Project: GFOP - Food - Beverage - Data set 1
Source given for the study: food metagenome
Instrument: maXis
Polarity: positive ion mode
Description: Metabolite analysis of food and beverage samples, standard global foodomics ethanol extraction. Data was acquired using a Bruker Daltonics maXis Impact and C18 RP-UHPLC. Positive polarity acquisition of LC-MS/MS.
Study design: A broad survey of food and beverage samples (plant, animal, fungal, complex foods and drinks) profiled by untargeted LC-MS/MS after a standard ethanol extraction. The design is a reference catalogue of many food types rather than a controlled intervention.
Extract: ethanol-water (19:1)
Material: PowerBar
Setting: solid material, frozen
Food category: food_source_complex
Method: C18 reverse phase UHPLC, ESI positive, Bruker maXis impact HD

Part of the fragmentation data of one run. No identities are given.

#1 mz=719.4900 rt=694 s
# m/z|intensity
621.511|1.000
599.529|0.769
719.493|0.522
622.511|0.430
600.532|0.381
717.526|0.231
120.969|0.207
716.522|0.129
439.237|0.110
601.532|0.102
717.032|0.102
263.244|0.095
623.516|0.088
457.249|0.084
109.106|0.064
95.089|0.058
716.027|0.057
123.123|0.055
137.140|0.049
175.154|0.048
715.529|0.038
264.246|0.037
458.251|0.037
93.072|0.036
135.121|0.036
619.499|0.032
575.521|0.029
107.089|0.028
161.139|0.028
440.247|0.028
149.139|0.024
163.153|0.024
619.547|0.024
337.289|0.023
193.167|0.023
245.239|0.023

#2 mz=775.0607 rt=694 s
# m/z|intensity
775.060|1.000
184.080|0.172
309.292|0.039
772.583|0.025
310.297|0.013
117.094|0.011
157.126|0.010
771.594|0.009
772.894|0.008
773.066|0.007
185.084|0.007

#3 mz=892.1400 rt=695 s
# m/z|intensity
892.142|1.000
309.290|0.052
889.658|0.033
157.125|0.021
101.065|0.020
890.147|0.020

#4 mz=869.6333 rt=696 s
# m/z|intensity
869.632|1.000
870.132|0.997

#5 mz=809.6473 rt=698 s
# m/z|intensity
809.648|1.000
806.100|0.042
806.612|0.028
805.598|0.025
527.378|0.015
807.622|0.011
323.307|0.008
807.094|0.008
157.132|0.006

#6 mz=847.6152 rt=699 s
# m/z|intensity
847.614|1.000
309.292|0.030
157.127|0.018
845.622|0.011
845.695|0.010
843.639|0.009
845.133|0.009
115.080|0.007
323.309|0.007
158.132|0.006
310.296|0.005

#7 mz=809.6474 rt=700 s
# m/z|intensity
809.649|1.000
805.597|0.052
806.099|0.046
806.595|0.023
527.383|0.017
807.092|0.011
309.283|0.009
324.308|0.008
807.576|0.007
323.309|0.006

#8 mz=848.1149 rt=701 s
# m/z|intensity
848.117|1.000
309.290|0.043
845.605|0.030
310.299|0.029

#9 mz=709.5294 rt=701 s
# m/z|intensity
708.521|1.000
709.529|0.885
709.022|0.665
710.029|0.510

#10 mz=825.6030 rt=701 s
# m/z|intensity
825.602|1.000
309.293|0.021
823.612|0.014
157.128|0.012

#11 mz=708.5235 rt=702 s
# m/z|intensity
708.523|1.000

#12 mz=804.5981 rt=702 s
# m/z|intensity
804.594|1.000
309.294|0.038
310.295|0.019
184.083|0.017
